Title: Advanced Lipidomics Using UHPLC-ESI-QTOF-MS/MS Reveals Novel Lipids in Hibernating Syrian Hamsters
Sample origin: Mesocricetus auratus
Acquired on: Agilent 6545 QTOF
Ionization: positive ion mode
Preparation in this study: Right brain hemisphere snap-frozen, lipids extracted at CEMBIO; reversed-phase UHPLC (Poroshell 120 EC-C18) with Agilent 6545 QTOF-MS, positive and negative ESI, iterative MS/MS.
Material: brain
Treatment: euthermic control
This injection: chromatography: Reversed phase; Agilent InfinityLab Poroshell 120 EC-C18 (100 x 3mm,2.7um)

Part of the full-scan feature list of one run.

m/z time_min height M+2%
349.061 0.68 6.8e3 -
327.080 0.70 3.8e4 -
305.098 0.70 2.7e4 -
148.061 0.72 1.6e5 -
130.050 0.72 1.2e5 -
102.055 0.72 6.2e4 -
274.092 0.72 2.2e4 -
310.113 0.72 1.8e4 -
332.095 0.72 1.7e4 -
275.052 0.72 9.7e3 -
113.000 0.72 6.6e3 -
162.113 0.73 2.7e5 -
258.110 0.73 2.2e4 -
160.133 0.73 1.1e4 -
146.117 0.73 9.3e3 -
134.045 0.73 5.9e3 -
132.077 0.75 1.1e6 -
126.022 0.75 4.0e4 -
307.044 0.75 2.3e4 -
520.333 0.75 1.9e4 -
243.183 0.75 1.5e4 -
154.059 0.75 1.5e4 -
564.359 0.75 1.4e4 -
608.385 0.75 8.6e3 -
169.986 0.75 8.3e3 -
652.411 0.75 5.2e3 -
104.108 0.77 5.9e6 -
134.118 0.77 6.3e4 -
409.183 0.77 2.9e4 -
453.209 0.77 2.7e4 9
365.157 0.77 2.7e4 8
497.236 0.77 2.2e4 -
321.131 0.77 2.1e4 -
476.307 0.77 2.0e4 -
432.280 0.77 2.0e4 -
136.048 0.77 2.0e4 -
388.254 0.77 1.9e4 -
221.186 0.77 1.5e4 -
344.228 0.77 1.4e4 -
102.092 0.77 1.1e4 -
585.288 0.77 8.4e3 -
176.040 0.77 6.1e3 -
207.014 0.77 5.6e3 -
185.960 0.77 5.4e3 -
201.934 0.77 5.2e3 -
147.076 0.77 5.2e3 -
137.046 0.78 1.1e5 -
102.128 0.78 4.3e4 -
114.067 0.78 2.9e4 24
277.105 0.78 1.5e4 -
156.042 0.78 9.6e3 -
239.149 0.78 9.0e3 30
283.175 0.78 7.0e3 -
152.022 0.78 6.1e3 -
123.055 0.80 1.4e4 -
175.002 0.80 9.7e3 -
120.081 0.82 1.6e4 -
150.055 0.82 1.2e4 -
316.212 0.90 1.2e4 -
184.073 0.95 1.2e4 -
175.119 1.00 3.4e4 -
473.266 1.08 1.0e6 4
415.212 1.08 1.3e5 3
432.238 1.08 5.7e4 3
119.090 1.08 2.4e4 -
489.296 1.08 7.0e3 6
148.097 1.10 7.1e3 -
110.071 1.13 7.4e3 -
156.077 1.20 8.4e3 -
223.116 1.32 5.8e3 -
194.118 1.43 8.5e3 -
118.087 1.45 4.4e5 -
340.259 1.55 1.3e4 -
224.128 1.65 7.0e4 -
227.175 1.65 9.2e3 -
570.282 1.67 5.7e3 -
431.348 1.75 7.5e3 -
444.332 1.77 5.9e3 -
222.112 1.83 3.5e4 -
225.131 1.88 1.0e4 -
568.339 1.97 6.4e3 9
544.339 2.03 1.1e4 -
448.342 2.03 9.0e3 -
526.292 2.07 1.7e4 -
568.340 2.10 3.4e4 6
288.290 2.12 6.5e4 2
502.293 2.12 1.6e4 -
453.343 2.12 7.4e3 -
544.340 2.18 4.5e4 5
526.293 2.20 6.4e4 5
548.274 2.20 9.8e3 -
520.338 2.23 6.1e3 -
502.293 2.27 4.1e4 5
524.277 2.27 7.1e3 -
463.130 2.32 6.8e3 30
371.101 2.32 6.5e3 25
297.082 2.32 6.0e3 -
223.064 2.32 5.8e3 10
491.370 2.35 5.4e3 -
600.468 2.35 5.4e3 9
